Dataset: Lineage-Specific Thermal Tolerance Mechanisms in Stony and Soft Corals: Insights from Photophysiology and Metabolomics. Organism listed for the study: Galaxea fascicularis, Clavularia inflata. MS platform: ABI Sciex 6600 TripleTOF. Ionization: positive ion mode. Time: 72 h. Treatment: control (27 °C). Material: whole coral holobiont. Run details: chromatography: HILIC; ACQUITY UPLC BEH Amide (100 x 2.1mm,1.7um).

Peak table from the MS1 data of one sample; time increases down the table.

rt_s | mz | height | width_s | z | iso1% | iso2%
93 | 75.055 | 1.1e6 | 13 | - | - | -
93 | 176.118 | 2.4e6 | 92 | - | - | -
93 | 263.237 | 1.9e6 | 7 | - | - | -
93 | 930.556 | 1.8e6 | 20 | - | - | -
93 | 361.274 | 1.4e6 | 8 | - | - | -
93 | 97.068 | 1.4e6 | 24 | - | - | -
93 | 99.081 | 1.3e6 | 54 | - | - | -
93 | 556.349 | 1.2e6 | 11 | - | - | -
93 | 378.272 | 1.1e6 | 3 | - | - | -
94 | 875.614 | 4.3e6 | 19 | - | - | -
94 | 635.467 | 3.1e6 | 21 | 1 | 45 | -
94 | 87.055 | 3.0e6 | 86 | - | - | -
94 | 753.563 | 2.5e6 | 34 | - | - | -
95 | 109.076 | 9.2e6 | 102 | - | - | -
95 | 126.078 | 8.0e6 | 73 | - | - | -
95 | 122.071 | 7.8e6 | 104 | - | - | -
95 | 262.238 | 5.4e6 | 5 | - | - | -
95 | 120.056 | 3.2e6 | 78 | - | - | -
95 | 135.067 | 3.2e6 | 109 | - | - | -
95 | 108.081 | 2.9e6 | 91 | - | - | -
95 | 188.093 | 2.4e6 | 67 | - | - | -
95 | 114.091 | 2.0e6 | 110 | - | - | -
95 | 633.451 | 2.0e6 | 27 | 1 | 50 | -
95 | 186.103 | 2.0e6 | 93 | - | - | -
95 | 337.274 | 1.9e6 | 10 | - | - | -
95 | 777.492 | 1.9e6 | 14 | - | - | -
95 | 827.314 | 1.6e6 | 40 | - | - | -
95 | 110.060 | 1.4e6 | 46 | - | - | -
95 | 97.040 | 1.3e6 | 30 | - | - | -
95 | 225.113 | 1.3e6 | 42 | - | - | -
95 | 163.087 | 1.2e6 | 30 | - | - | -
95 | 759.482 | 1.1e6 | 9 | - | - | -
95 | 190.097 | 1.1e6 | 7 | - | - | -
95 | 125.082 | 9.3e6 | 88 | - | - | -
95 | 148.087 | 4.6e6 | 98 | - | - | -
95 | 162.103 | 4.4e6 | 86 | - | - | -
95 | 175.098 | 3.8e6 | 100 | - | - | -
95 | 121.076 | 2.6e6 | 61 | - | - | -
95 | 331.284 | 2.5e6 | 9 | - | - | -
95 | 261.221 | 2.4e6 | 9 | - | - | -
95 | 242.284 | 2.3e6 | 40 | - | - | -
95 | 133.076 | 2.2e6 | 74 | - | - | -
95 | 161.107 | 1.9e6 | 90 | - | - | -
95 | 188.118 | 1.9e6 | 84 | - | - | -
95 | 159.067 | 1.8e6 | 92 | - | - | -
95 | 510.364 | 1.8e6 | 7 | - | - | -
95 | 607.436 | 1.6e6 | 25 | - | - | -
95 | 173.107 | 1.3e6 | 69 | - | - | -
95 | 245.226 | 1.2e6 | 4 | - | - | -
95 | 564.159 | 1.1e6 | 29 | - | - | -
95 | 103.050 | 1.0e6 | 7 | - | - | -
96 | 313.274 | 1.3e7 | 8 | 1 | 24 | -
96 | 88.625 | 4.5e6 | 8 | - | - | -
96 | 112.087 | 3.8e6 | 79 | - | - | -
96 | 609.452 | 2.7e6 | 23 | 1 | 47 | -
96 | 515.319 | 2.7e6 | 9 | - | - | -
96 | 176.058 | 2.3e6 | 30 | - | - | -
96 | 359.258 | 2.1e6 | 20 | - | - | -
96 | 911.715 | 1.5e6 | 29 | - | - | -
96 | 187.112 | 1.4e6 | 7 | - | - | -
96 | 121.101 | 1.4e6 | 11 | - | - | -
96 | 611.466 | 1.3e6 | 16 | - | - | -
96 | 194.154 | 1.2e6 | 14 | - | - | -
96 | 199.148 | 1.2e6 | 6 | - | - | -
96 | 297.145 | 1.1e6 | 6 | - | - | -
96 | 147.117 | 1.0e6 | 8 | - | - | -
97 | 111.067 | 6.3e6 | 89 | - | - | -
97 | 826.310 | 3.1e6 | 70 | - | - | -
97 | 114.066 | 2.5e6 | 97 | - | - | -
97 | 131.086 | 2.2e6 | 13 | - | - | -
97 | 99.092 | 1.9e6 | 80 | - | - | -
97 | 555.328 | 1.8e6 | 11 | - | - | -
97 | 185.133 | 1.8e6 | 11 | - | - | -
97 | 133.101 | 1.6e6 | 13 | - | - | -
97 | 775.478 | 1.5e6 | 9 | - | - | -
97 | 169.101 | 1.5e6 | 14 | - | - | -
97 | 544.348 | 1.3e6 | 6 | - | - | -
97 | 157.101 | 1.3e6 | 9 | - | - | -
97 | 135.117 | 1.3e6 | 7 | - | - | -
97 | 689.254 | 1.3e6 | 12 | - | - | -
97 | 475.326 | 1.2e6 | 5 | - | - | -
97 | 227.129 | 1.2e6 | 20 | - | - | -
97 | 778.497 | 1.2e6 | 9 | - | - | -
97 | 850.667 | 1.0e6 | 14 | - | - | -
97 | 175.112 | 1.0e6 | 8 | - | - | -
97 | 285.298 | 1.0e6 | 14 | - | - | -
97 | 97.076 | 1.4e7 | 103 | - | - | -
97 | 333.242 | 1.2e7 | 10 | 1 | 22 | -
97 | 535.288 | 1.1e7 | 9 | 1 | 34 | 9
97 | 241.195 | 8.9e6 | 8 | 1 | 19 | -
97 | 331.227 | 8.9e6 | 9 | 1 | 25 | -
97 | 95.061 | 8.8e6 | 100 | - | - | -
97 | 239.179 | 8.5e6 | 9 | 1 | 22 | -
97 | 123.092 | 7.0e6 | 85 | - | - | -
97 | 229.195 | 6.2e6 | 8 | 1 | 19 | -
97 | 134.071 | 4.9e6 | 100 | - | - | -
97 | 91.054 | 4.9e6 | 9 | - | - | -
97 | 277.216 | 4.9e6 | 7 | - | - | -
97 | 353.270 | 4.8e6 | 7 | 1 | 29 | -
97 | 73.076 | 3.9e6 | 59 | - | - | -
